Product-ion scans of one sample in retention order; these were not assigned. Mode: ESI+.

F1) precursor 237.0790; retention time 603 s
{"m_z": [104.014, 109.129, 113.025, 167.023, 171.013, 177.044, 178.977, 205.039, 219.177, 219.985], "rel": [26, 18, 15, 14, 20, 23, 11, 27, 100, 10]}

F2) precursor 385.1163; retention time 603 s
{"m_z": [146.092, 147.066, 149.045, 163.061, 181.071, 237.080, 281.051, 297.046, 299.062, 385.117], "rel": [6, 3, 11, 100, 18, 5, 26, 5, 16, 4]}

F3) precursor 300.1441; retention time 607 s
{"m_z": [113.071, 201.127, 240.216, 241.191, 242.041, 246.038, 258.168, 265.264, 282.175, 283.079], "rel": [12, 16, 26, 12, 9, 18, 21, 16, 100, 93]}

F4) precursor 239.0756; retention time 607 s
{"m_z": [122.968, 133.112, 150.833, 177.061, 179.040, 181.070, 193.185, 207.200, 221.118, 221.985], "rel": [23, 73, 12, 13, 13, 27, 31, 13, 100, 13]}

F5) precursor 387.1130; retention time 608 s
{"m_z": [162.983, 164.023, 164.980, 180.937, 181.893, 182.989, 282.986, 331.100, 341.321, 369.316], "rel": [100, 28, 68, 6, 3, 4, 6, 16, 2, 7]}

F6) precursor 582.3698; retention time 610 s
{"m_z": [375.083, 429.957, 431.138, 470.123, 487.211, 526.206, 564.492], "rel": [52, 2, 100, 11, 48, 78, 2]}

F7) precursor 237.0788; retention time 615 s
{"m_z": [104.137, 105.064, 149.104, 163.181, 175.120, 177.094, 179.103, 191.160, 201.175, 219.150], "rel": [22, 7, 6, 6, 7, 13, 7, 17, 7, 100]}

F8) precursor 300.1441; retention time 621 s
{"m_z": [151.051, 182.004, 183.174, 195.980, 213.043, 244.981, 254.159, 258.272, 282.184, 283.197], "rel": [9, 9, 14, 7, 9, 10, 17, 8, 59, 100]}

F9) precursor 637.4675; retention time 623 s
{"m_z": [251.741, 502.725, 503.351, 525.207, 581.168, 584.795, 606.930, 619.540, 620.599, 628.999], "rel": [3, 16, 6, 3, 89, 4, 3, 3, 4, 100]}

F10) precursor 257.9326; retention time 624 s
{"m_z": [109.098, 140.877, 160.102, 187.157, 198.142, 216.101, 220.937, 230.053, 240.133, 241.139], "rel": [8, 7, 6, 10, 16, 21, 7, 10, 71, 100]}

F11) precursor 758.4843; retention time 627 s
{"m_z": [184.073, 219.174, 281.052, 299.063, 341.020, 355.070, 575.427, 699.421, 702.393, 758.475], "rel": [100, 19, 12, 10, 11, 10, 99, 56, 14, 47]}

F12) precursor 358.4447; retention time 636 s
{"m_z": [130.122, 269.247, 296.863, 331.239], "rel": [58, 63, 100, 56]}

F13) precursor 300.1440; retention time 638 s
{"m_z": [112.063, 151.115, 178.195, 240.119, 243.307, 245.189, 253.022, 256.112, 282.312, 283.240], "rel": [30, 46, 14, 38, 13, 15, 18, 19, 87, 100]}

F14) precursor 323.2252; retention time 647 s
{"m_z": [123.023, 168.837, 209.154, 235.119, 262.171, 263.090, 265.146, 277.103, 279.338, 305.130], "rel": [11, 8, 10, 16, 11, 17, 14, 7, 9, 100]}

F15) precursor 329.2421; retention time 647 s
{"m_z": [137.054, 183.101, 197.008, 251.059, 252.979, 255.172, 268.307, 283.354, 311.221, 312.297], "rel": [26, 14, 35, 23, 26, 64, 78, 24, 100, 65]}

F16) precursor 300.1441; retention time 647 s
{"m_z": [114.103, 127.863, 156.072, 168.002, 195.190, 212.170, 272.328, 280.111, 282.281, 283.135], "rel": [12, 9, 7, 13, 6, 12, 24, 12, 28, 100]}

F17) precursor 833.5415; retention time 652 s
{"m_z": [219.181, 542.186, 648.328, 686.313, 703.346, 704.274, 742.363, 759.745, 760.378, 770.414], "rel": [12, 9, 15, 25, 14, 100, 12, 8, 28, 13]}

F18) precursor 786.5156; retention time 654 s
{"m_z": [127.033, 184.073, 197.073, 217.836, 250.946, 311.294, 343.132, 372.000, 559.089, 705.471], "rel": [4, 100, 4, 5, 5, 8, 6, 6, 4, 13]}

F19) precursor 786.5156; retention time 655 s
{"m_z": [184.044, 701.197, 705.494, 726.655, 727.388, 729.314, 730.282, 743.247, 768.559, 769.479], "rel": [29, 100, 41, 42, 36, 35, 54, 33, 70, 63]}

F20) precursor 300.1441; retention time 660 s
{"m_z": [88.111, 127.105, 138.982, 232.122, 236.994, 258.211, 265.182, 266.266, 282.164, 283.218], "rel": [11, 28, 11, 11, 13, 11, 25, 11, 73, 100]}

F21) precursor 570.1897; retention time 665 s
{"m_z": [371.143, 372.126, 373.062, 477.430, 505.190, 519.462, 521.048, 551.373, 552.441, 553.444], "rel": [11, 6, 23, 2, 3, 2, 100, 4, 4, 11]}

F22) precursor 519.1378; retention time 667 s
{"m_z": [147.066, 149.045, 221.085, 223.065, 281.051, 299.062, 326.966, 341.018, 344.977, 415.037], "rel": [18, 60, 14, 7, 100, 62, 16, 14, 28, 30]}

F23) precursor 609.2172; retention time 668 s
{"m_z": [479.227, 524.065, 548.864, 551.319, 553.184, 573.328, 574.480, 590.519, 591.449, 592.399], "rel": [13, 25, 17, 21, 20, 20, 14, 22, 100, 35]}

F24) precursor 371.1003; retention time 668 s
{"m_z": [91.057, 149.045, 266.999, 268.978, 281.051, 285.010, 299.061, 325.330, 339.039, 355.070], "rel": [1, 5, 63, 4, 11, 100, 6, 11, 3, 84]}

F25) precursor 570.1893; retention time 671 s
{"m_z": [371.062, 372.034, 373.076, 493.328, 505.023, 510.992, 520.952, 535.347, 552.297, 553.304], "rel": [14, 11, 22, 2, 2, 1, 100, 2, 3, 16]}

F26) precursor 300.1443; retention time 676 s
{"m_z": [212.127, 222.889, 240.097, 241.137, 254.111, 255.068, 271.947, 276.938, 282.183, 283.092], "rel": [25, 27, 11, 19, 12, 19, 12, 12, 97, 100]}

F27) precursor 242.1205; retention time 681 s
{"m_z": [97.082, 125.874, 182.111, 196.083, 199.873, 206.109, 207.089, 214.127, 224.038, 225.065], "rel": [7, 8, 39, 8, 26, 7, 8, 8, 100, 39]}

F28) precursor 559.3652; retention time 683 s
{"m_z": [389.359, 403.297, 411.187, 417.335, 425.241, 447.240, 461.236, 503.097, 523.344, 541.362], "rel": [10, 14, 13, 15, 9, 13, 11, 30, 50, 100]}

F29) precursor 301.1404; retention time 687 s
{"m_z": [169.049, 214.005, 240.202, 240.999, 245.108, 255.221, 266.052, 283.116, 284.104, 301.144], "rel": [5, 3, 80, 4, 8, 6, 4, 8, 5, 100]}

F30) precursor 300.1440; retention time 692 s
{"m_z": [111.071, 193.136, 198.071, 240.118, 254.218, 255.128, 265.159, 282.295, 283.190, 284.752], "rel": [10, 8, 9, 31, 14, 10, 7, 64, 100, 7]}

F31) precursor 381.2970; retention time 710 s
{"m_z": [122.978, 193.068, 293.195, 321.262, 335.365, 345.358, 349.309, 363.276, 364.300, 381.294], "rel": [6, 5, 5, 12, 7, 13, 5, 76, 6, 100]}

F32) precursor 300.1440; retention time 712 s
{"m_z": [168.010, 225.266, 240.044, 245.093, 257.118, 258.180, 258.948, 264.159, 282.267, 283.276], "rel": [11, 12, 17, 9, 8, 10, 9, 11, 73, 100]}

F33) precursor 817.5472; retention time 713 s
{"m_z": [219.063, 538.174, 574.518, 576.122, 632.121, 632.735, 687.443, 688.263, 800.458], "rel": [11, 1, 1, 100, 97, 3, 2, 13, 1]}

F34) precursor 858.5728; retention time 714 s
{"m_z": [387.168, 761.423, 773.299, 801.466, 802.415, 822.042, 824.900, 839.528, 840.522, 841.515], "rel": [4, 4, 18, 8, 100, 6, 4, 5, 6, 6]}

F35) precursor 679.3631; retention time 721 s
{"m_z": [549.411, 561.369, 593.808, 618.923, 619.549, 621.370, 623.000, 643.438, 661.379, 662.439], "rel": [12, 12, 17, 26, 31, 48, 12, 19, 100, 78]}

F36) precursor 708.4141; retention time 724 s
{"m_z": [179.053, 184.085, 185.049, 567.884, 572.022, 621.288, 622.276, 676.696, 690.566, 699.222], "rel": [3, 3, 4, 4, 4, 100, 9, 4, 10, 4]}

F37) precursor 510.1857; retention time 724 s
{"m_z": [223.052, 224.055, 237.079, 238.080, 239.076, 279.114, 313.096, 453.123, 454.126, 510.188], "rel": [26, 9, 100, 31, 76, 6, 4, 13, 12, 13]}

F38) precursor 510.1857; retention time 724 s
{"m_z": [223.136, 237.069, 238.063, 239.071, 313.163, 453.110, 454.102, 459.294, 460.285, 461.099], "rel": [2, 15, 7, 16, 2, 10, 11, 1, 5, 100]}

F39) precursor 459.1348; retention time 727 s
{"m_z": [149.045, 163.061, 181.071, 221.085, 237.080, 239.095, 281.051, 285.010, 299.062, 355.070], "rel": [4, 19, 3, 12, 100, 3, 6, 3, 3, 11]}

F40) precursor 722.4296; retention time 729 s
{"m_z": [586.242, 635.380, 637.131, 659.290, 661.523, 664.358, 687.412, 703.700, 704.648, 705.455], "rel": [11, 13, 24, 15, 9, 10, 17, 13, 22, 100]}

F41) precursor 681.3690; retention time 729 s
{"m_z": [262.323, 500.321, 596.070, 618.368, 621.349, 622.227, 623.479, 663.426, 672.375, 672.988], "rel": [25, 50, 22, 15, 36, 100, 15, 40, 17, 24]}

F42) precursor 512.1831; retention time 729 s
{"m_z": [102.874, 237.080, 238.080, 239.076, 240.077, 241.072, 243.053, 405.816, 421.410, 463.134], "rel": [2, 46, 33, 100, 29, 23, 2, 2, 2, 3]}

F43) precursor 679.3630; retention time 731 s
{"m_z": [214.167, 439.077, 531.396, 546.260, 594.415, 618.535, 619.345, 621.466, 661.376, 662.515], "rel": [29, 27, 27, 28, 22, 51, 21, 28, 78, 100]}

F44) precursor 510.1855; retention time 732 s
{"m_z": [223.052, 224.055, 237.079, 238.080, 239.076, 280.117, 313.095, 453.114, 454.126, 510.188], "rel": [6, 4, 100, 35, 80, 2, 3, 2, 5, 8]}

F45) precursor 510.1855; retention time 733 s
{"m_z": [237.107, 238.146, 239.084, 312.267, 313.134, 453.129, 454.118, 459.460, 460.368, 461.134], "rel": [15, 7, 16, 1, 3, 3, 8, 1, 8, 100]}

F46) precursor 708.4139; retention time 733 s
{"m_z": [284.828, 353.405, 468.292, 621.321, 622.949, 623.619, 648.229, 689.349, 690.717, 691.390], "rel": [12, 12, 14, 100, 12, 36, 13, 26, 28, 19]}

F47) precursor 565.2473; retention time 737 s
{"m_z": [104.107, 105.110, 125.000, 184.073, 215.144, 223.052, 271.206, 279.115, 509.188, 565.245], "rel": [100, 6, 4, 24, 2, 3, 3, 3, 4, 3]}

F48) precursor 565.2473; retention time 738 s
{"m_z": [271.173, 279.007, 335.030, 453.068, 505.334, 507.215, 509.053, 546.343, 547.370, 548.274], "rel": [9, 7, 20, 9, 6, 5, 100, 9, 25, 12]}

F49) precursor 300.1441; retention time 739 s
{"m_z": [72.052, 177.875, 218.065, 236.190, 244.128, 249.192, 255.152, 282.278, 283.211, 284.127], "rel": [13, 9, 11, 10, 100, 7, 8, 20, 59, 9]}

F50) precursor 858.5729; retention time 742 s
{"m_z": [585.403, 761.406, 773.268, 774.324, 798.189, 800.416, 826.595, 839.343, 840.456, 841.436], "rel": [19, 22, 100, 32, 19, 22, 31, 29, 57, 37]}

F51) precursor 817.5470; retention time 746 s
{"m_z": [183.999, 576.228, 632.272, 687.387, 688.315, 743.710, 744.383, 759.295, 799.572, 800.601], "rel": [8, 10, 15, 8, 100, 10, 32, 3, 9, 16]}

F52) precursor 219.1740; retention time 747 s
{"m_z": [121.111, 123.058, 125.056, 159.065, 161.018, 163.002, 173.149, 177.185, 191.165, 201.034], "rel": [13, 11, 10, 21, 14, 100, 13, 38, 21, 51]}

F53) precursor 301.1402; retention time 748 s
{"m_z": [171.158, 189.120, 209.058, 219.089, 240.188, 240.991, 243.097, 245.111, 283.185, 284.103], "rel": [4, 3, 3, 4, 100, 4, 4, 6, 13, 5]}

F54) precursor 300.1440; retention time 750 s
{"m_z": [99.009, 124.937, 169.002, 240.161, 244.107, 254.145, 258.001, 282.080, 283.135, 300.146], "rel": [7, 7, 8, 22, 11, 12, 7, 42, 47, 100]}

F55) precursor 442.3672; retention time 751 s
{"m_z": [180.163, 269.222, 357.071, 358.022, 382.289, 384.294, 385.198, 407.160, 424.281, 425.252], "rel": [4, 4, 100, 19, 5, 11, 5, 4, 17, 19]}

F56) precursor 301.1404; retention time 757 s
{"m_z": [122.997, 188.926, 197.200, 240.183, 241.211, 245.188, 255.139, 273.240, 283.298, 284.142], "rel": [4, 6, 5, 100, 6, 34, 6, 10, 26, 5]}

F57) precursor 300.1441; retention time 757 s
{"m_z": [123.124, 124.116, 151.975, 164.920, 170.066, 202.049, 215.146, 239.989, 282.181, 283.032], "rel": [19, 16, 39, 17, 16, 25, 23, 31, 100, 88]}

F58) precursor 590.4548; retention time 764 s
{"m_z": [505.209, 506.110, 513.246, 527.349, 530.564, 554.537, 555.342, 572.486, 573.382, 582.165], "rel": [16, 6, 7, 5, 10, 5, 7, 100, 98, 8]}

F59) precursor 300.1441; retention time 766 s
{"m_z": [112.966, 163.908, 198.884, 212.232, 255.193, 258.125, 264.283, 265.277, 282.240, 283.195], "rel": [10, 8, 11, 15, 21, 13, 12, 9, 74, 100]}

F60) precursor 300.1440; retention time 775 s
{"m_z": [152.146, 181.042, 212.212, 219.026, 240.091, 241.062, 258.080, 268.133, 282.021, 283.170], "rel": [11, 7, 9, 5, 34, 6, 7, 13, 85, 100]}

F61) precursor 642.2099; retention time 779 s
{"m_z": [223.064, 237.079, 281.051, 285.009, 299.062, 341.017, 355.070, 359.026, 429.085, 624.431], "rel": [13, 44, 17, 19, 13, 17, 100, 11, 8, 9]}

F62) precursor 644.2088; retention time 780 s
{"m_z": [355.059, 356.154, 357.064, 371.046, 372.150, 373.037, 447.039, 594.144, 595.064, 609.226], "rel": [18, 13, 28, 19, 16, 36, 29, 25, 100, 20]}

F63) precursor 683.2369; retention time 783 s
{"m_z": [293.187, 598.096, 599.107, 623.298, 625.453, 627.292, 647.322, 664.901, 665.637, 666.557], "rel": [43, 56, 32, 55, 53, 32, 35, 38, 100, 41]}

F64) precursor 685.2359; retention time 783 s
{"m_z": [429.006, 430.127, 570.332, 591.426, 599.908, 625.442, 627.379, 656.464, 667.276, 668.447], "rel": [15, 27, 20, 15, 16, 23, 19, 15, 100, 80]}

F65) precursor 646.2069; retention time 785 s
{"m_z": [358.214, 359.018, 373.114, 374.200, 375.112, 449.035, 597.108, 611.027, 628.542, 629.480], "rel": [18, 21, 29, 19, 20, 18, 100, 21, 28, 22]}

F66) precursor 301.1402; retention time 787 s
{"m_z": [123.097, 172.087, 183.105, 191.232, 197.103, 240.171, 243.036, 245.169, 283.140, 284.231], "rel": [4, 6, 5, 3, 7, 100, 3, 15, 17, 11]}

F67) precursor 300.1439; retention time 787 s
{"m_z": [164.866, 178.121, 193.119, 216.100, 226.213, 240.011, 264.070, 265.224, 283.080, 300.142], "rel": [7, 5, 4, 5, 6, 11, 9, 6, 41, 100]}

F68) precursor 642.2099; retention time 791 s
{"m_z": [100.117, 125.103, 162.185, 223.063, 237.080, 256.735, 281.052, 355.071], "rel": [14, 13, 13, 23, 40, 14, 26, 100]}

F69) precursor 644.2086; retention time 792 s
{"m_z": [355.056, 357.049, 371.122, 373.100, 447.039, 595.128, 609.107, 625.769, 626.531, 627.348], "rel": [27, 39, 19, 38, 21, 100, 30, 20, 21, 41]}

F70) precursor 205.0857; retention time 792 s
{"m_z": [121.101, 205.086], "rel": [5, 100]}

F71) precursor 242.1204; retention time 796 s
{"m_z": [123.091, 139.106, 169.091, 182.111, 196.208, 200.118, 201.138, 206.240, 224.225, 225.237], "rel": [15, 26, 22, 29, 21, 51, 13, 15, 100, 28]}

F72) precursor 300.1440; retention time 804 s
{"m_z": [232.266, 238.053, 242.091, 243.840, 253.904, 265.231, 272.179, 282.229, 283.177, 283.847], "rel": [15, 17, 19, 13, 14, 22, 11, 65, 100, 15]}

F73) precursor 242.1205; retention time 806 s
{"m_z": [120.067, 168.201, 173.144, 182.089, 183.143, 195.176, 197.246, 200.256, 212.039, 224.278], "rel": [6, 10, 6, 67, 12, 13, 12, 13, 7, 100]}

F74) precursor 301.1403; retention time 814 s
{"m_z": [100.006, 137.076, 187.097, 213.118, 241.207, 243.276, 245.196, 255.166, 283.129, 284.225], "rel": [30, 39, 47, 53, 59, 36, 61, 74, 100, 90]}

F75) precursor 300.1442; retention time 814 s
{"m_z": [168.004, 182.014, 200.184, 214.962, 240.191, 241.007, 254.079, 258.163, 282.191, 283.188], "rel": [16, 15, 11, 10, 10, 13, 19, 9, 35, 100]}

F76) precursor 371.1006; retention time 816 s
{"m_z": [91.057, 149.045, 223.065, 266.999, 268.979, 281.051, 285.010, 299.062, 339.039, 355.070], "rel": [1, 6, 1, 65, 4, 9, 100, 6, 5, 96]}

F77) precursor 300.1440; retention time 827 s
{"m_z": [139.073, 167.135, 168.070, 183.031, 199.023, 245.211, 257.061, 272.232, 282.049, 283.175], "rel": [17, 12, 20, 12, 13, 18, 14, 19, 27, 100]}

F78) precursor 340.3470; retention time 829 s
{"m_z": [242.271, 255.189, 256.231, 270.231, 284.201, 303.309, 304.262, 305.245, 322.270, 323.244], "rel": [2, 2, 3, 2, 3, 4, 5, 48, 12, 100]}

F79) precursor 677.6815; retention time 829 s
{"m_z": [113.871, 147.076, 184.073, 185.076, 254.080, 328.834, 343.132, 357.149, 404.313, 617.167], "rel": [4, 5, 100, 15, 4, 27, 13, 10, 4, 4]}

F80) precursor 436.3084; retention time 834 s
{"m_z": [98.975, 376.289, 394.299, 436.310], "rel": [4, 100, 21, 94]}

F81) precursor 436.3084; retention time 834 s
{"m_z": [324.127, 376.213, 377.219, 394.274, 395.173, 418.252, 419.245, 428.076], "rel": [1, 100, 18, 3, 1, 6, 3, 1]}

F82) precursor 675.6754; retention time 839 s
{"m_z": [125.000, 184.073, 185.077, 186.078], "rel": [4, 100, 30, 14]}

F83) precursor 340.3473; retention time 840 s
{"m_z": [112.116, 199.209, 241.241, 242.245, 255.297, 284.260, 303.287, 305.312, 322.331, 323.331], "rel": [2, 3, 3, 3, 3, 3, 3, 51, 11, 100]}

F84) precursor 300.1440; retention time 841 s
{"m_z": [152.158, 194.183, 195.203, 240.168, 241.177, 244.844, 254.041, 255.186, 282.207, 283.237], "rel": [20, 8, 8, 9, 7, 8, 10, 8, 75, 100]}

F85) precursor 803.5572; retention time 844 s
{"m_z": [203.066, 204.056, 219.082, 220.091, 221.089, 729.499, 730.316, 784.655, 785.861, 786.475], "rel": [7, 5, 100, 75, 18, 5, 7, 4, 21, 26]}

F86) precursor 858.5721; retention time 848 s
{"m_z": [422.141, 604.298, 622.135, 640.295, 773.185, 798.405, 799.460, 822.461, 840.527, 841.482], "rel": [35, 34, 15, 100, 17, 20, 15, 35, 27, 13]}

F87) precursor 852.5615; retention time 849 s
{"m_z": [309.699, 416.365, 634.425, 635.231, 722.344, 765.448, 767.261, 768.228, 834.715, 835.665], "rel": [10, 14, 100, 22, 13, 15, 13, 22, 13, 18]}

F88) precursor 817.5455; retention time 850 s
{"m_z": [203.034, 219.029, 470.131, 526.084, 576.100, 632.151, 687.073, 688.232, 743.434, 744.312], "rel": [8, 92, 4, 23, 25, 22, 3, 48, 12, 100]}

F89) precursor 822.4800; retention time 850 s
{"m_z": [184.074, 219.174, 330.106, 386.173, 548.273, 604.336, 639.496, 708.363, 765.433, 766.440], "rel": [6, 3, 14, 7, 29, 22, 2, 2, 3, 100]}

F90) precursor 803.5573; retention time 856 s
{"m_z": [203.026, 204.075, 219.069, 220.065, 221.079, 729.002, 730.264, 784.542, 785.781, 786.490], "rel": [7, 4, 100, 71, 18, 4, 10, 4, 16, 25]}

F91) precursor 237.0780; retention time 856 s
{"m_z": [103.016, 104.032, 112.990, 118.944, 139.061, 172.162, 191.208, 195.115, 218.194, 219.093], "rel": [6, 58, 17, 16, 8, 9, 7, 7, 16, 100]}

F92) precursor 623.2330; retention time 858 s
{"m_z": [187.153, 231.129, 313.301, 337.292, 367.260, 511.197, 563.308, 567.252, 605.506, 614.765], "rel": [12, 10, 26, 9, 10, 15, 14, 100, 21, 16]}

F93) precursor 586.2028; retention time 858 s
{"m_z": [237.017, 238.009, 239.016, 240.001, 240.990, 313.005, 373.023, 375.095, 536.226, 537.052], "rel": [9, 7, 16, 4, 4, 2, 3, 3, 13, 100]}

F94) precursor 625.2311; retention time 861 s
{"m_z": [236.920, 313.274, 331.150, 387.058, 500.426, 563.234, 567.244, 568.264, 569.283, 607.368], "rel": [6, 8, 10, 100, 4, 6, 7, 6, 20, 8]}

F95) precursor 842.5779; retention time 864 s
{"m_z": [669.319, 711.525, 722.561, 757.320, 783.500, 784.800, 786.366, 800.470, 806.822, 824.540], "rel": [20, 26, 42, 100, 89, 44, 22, 39, 41, 46]}

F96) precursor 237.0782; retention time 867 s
{"m_z": [104.078, 163.068, 177.157, 178.786, 191.139, 195.007, 195.926, 218.101, 219.099, 220.166], "rel": [36, 7, 9, 13, 11, 9, 9, 10, 100, 11]}

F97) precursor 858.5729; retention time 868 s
{"m_z": [673.571, 722.153, 761.386, 773.189, 774.075, 798.556, 800.538, 822.594, 840.450, 841.569], "rel": [48, 44, 40, 100, 59, 44, 40, 49, 100, 86]}

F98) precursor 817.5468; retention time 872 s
{"m_z": [219.068, 461.216, 576.266, 632.360, 688.372, 732.193, 743.372, 744.342, 799.512, 800.472], "rel": [100, 17, 16, 13, 20, 16, 14, 52, 21, 24]}

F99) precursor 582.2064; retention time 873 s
{"m_z": [236.989, 311.089, 355.005, 371.014, 385.033, 532.438, 533.058], "rel": [45, 6, 1, 10, 2, 11, 100]}

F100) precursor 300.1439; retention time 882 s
{"m_z": [159.149, 176.166, 225.178, 240.179, 241.200, 252.261, 254.083, 265.210, 282.211, 283.237], "rel": [25, 12, 18, 43, 49, 27, 25, 17, 72, 100]}

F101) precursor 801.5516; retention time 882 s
{"m_z": [184.073, 185.077, 203.142, 219.174, 435.724, 462.558, 508.673, 547.542, 725.327, 801.540], "rel": [100, 9, 3, 61, 2, 2, 2, 2, 2, 7]}

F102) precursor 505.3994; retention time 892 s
{"m_z": [285.158, 351.348, 370.901, 385.189, 445.379, 447.193, 487.328, 488.272, 496.817, 497.481], "rel": [8, 13, 8, 10, 17, 15, 75, 34, 100, 24]}

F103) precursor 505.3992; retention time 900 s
{"m_z": [281.111, 283.075, 371.032, 417.162, 445.324, 447.385, 469.452, 487.409, 488.307, 496.877], "rel": [11, 11, 8, 11, 30, 8, 12, 77, 22, 100]}

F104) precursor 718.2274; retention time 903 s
{"m_z": [237.080, 239.076, 281.051, 341.018, 343.016, 355.070, 356.071, 357.068, 359.029, 361.025], "rel": [100, 32, 35, 39, 48, 93, 44, 94, 27, 27]}

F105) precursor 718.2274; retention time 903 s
{"m_z": [357.115, 373.047, 429.057, 430.082, 431.033, 445.053, 447.072, 668.304, 669.105, 683.107], "rel": [18, 21, 45, 35, 99, 18, 45, 34, 100, 67]}

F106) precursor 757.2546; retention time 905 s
{"m_z": [573.435, 621.645, 627.229, 669.518, 696.665, 697.534, 698.412, 738.296, 739.483, 740.553], "rel": [22, 23, 28, 29, 31, 69, 100, 22, 75, 22]}

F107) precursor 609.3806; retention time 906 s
{"m_z": [313.355, 363.309, 419.241, 475.272, 551.065, 553.240, 573.238, 590.411, 591.430, 592.285], "rel": [28, 26, 82, 74, 41, 85, 25, 59, 90, 100]}

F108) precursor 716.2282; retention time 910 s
{"m_z": [223.065, 237.080, 266.999, 281.052, 285.010, 299.062, 341.018, 355.070, 359.029, 429.088], "rel": [14, 62, 12, 28, 21, 18, 55, 100, 30, 16]}

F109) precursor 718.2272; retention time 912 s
{"m_z": [357.113, 371.128, 429.036, 430.032, 431.079, 446.163, 447.029, 668.407, 669.174, 683.138], "rel": [20, 21, 44, 38, 92, 22, 58, 36, 100, 74]}

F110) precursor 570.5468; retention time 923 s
{"m_z": [134.938, 137.004, 225.101, 254.208, 271.303, 272.225, 328.255, 496.450, 514.371, 553.345], "rel": [10, 6, 39, 19, 7, 100, 14, 11, 5, 16]}

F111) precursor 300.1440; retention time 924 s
{"m_z": [114.155, 236.205, 240.140, 241.118, 254.258, 258.151, 265.211, 282.272, 283.227, 284.062], "rel": [15, 18, 12, 19, 12, 13, 16, 32, 100, 11]}

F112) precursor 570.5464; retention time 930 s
{"m_z": [123.041, 134.999, 207.091, 225.098, 254.278, 271.311, 272.217, 328.264, 496.470, 553.370], "rel": [7, 11, 6, 48, 22, 7, 100, 16, 13, 7]}

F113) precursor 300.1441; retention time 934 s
{"m_z": [96.003, 168.090, 225.220, 239.129, 239.992, 243.162, 254.186, 258.047, 282.135, 283.189], "rel": [12, 20, 13, 21, 16, 15, 13, 22, 69, 100]}

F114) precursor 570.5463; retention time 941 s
{"m_z": [225.148, 254.248, 272.247, 328.231, 458.181, 496.551, 513.254, 514.188, 515.177, 553.371], "rel": [12, 7, 26, 5, 10, 4, 22, 100, 21, 5]}

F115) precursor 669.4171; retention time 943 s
{"m_z": [370.766, 539.389, 542.964, 609.167, 611.189, 611.792, 619.126, 634.239, 650.663, 651.576], "rel": [7, 9, 14, 8, 100, 11, 7, 10, 8, 30]}

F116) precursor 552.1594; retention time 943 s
{"m_z": [147.066, 149.045, 221.085, 237.079, 281.051, 299.062, 341.018, 359.029, 415.037, 503.108], "rel": [8, 27, 10, 7, 100, 65, 14, 9, 59, 15]}

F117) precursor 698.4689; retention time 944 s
{"m_z": [583.445, 611.294, 613.144, 614.058, 638.430, 639.506, 640.486, 642.328, 680.310, 681.472], "rel": [3, 100, 3, 2, 7, 9, 4, 2, 10, 18]}

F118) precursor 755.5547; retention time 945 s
{"m_z": [95.085, 125.000, 184.073, 185.077, 225.221, 272.297, 299.259, 346.334, 359.328, 570.548], "rel": [2, 3, 100, 11, 4, 5, 3, 2, 3, 66]}

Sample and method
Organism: Homo sapiens
Acquired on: LTQ Velos ETD
Sample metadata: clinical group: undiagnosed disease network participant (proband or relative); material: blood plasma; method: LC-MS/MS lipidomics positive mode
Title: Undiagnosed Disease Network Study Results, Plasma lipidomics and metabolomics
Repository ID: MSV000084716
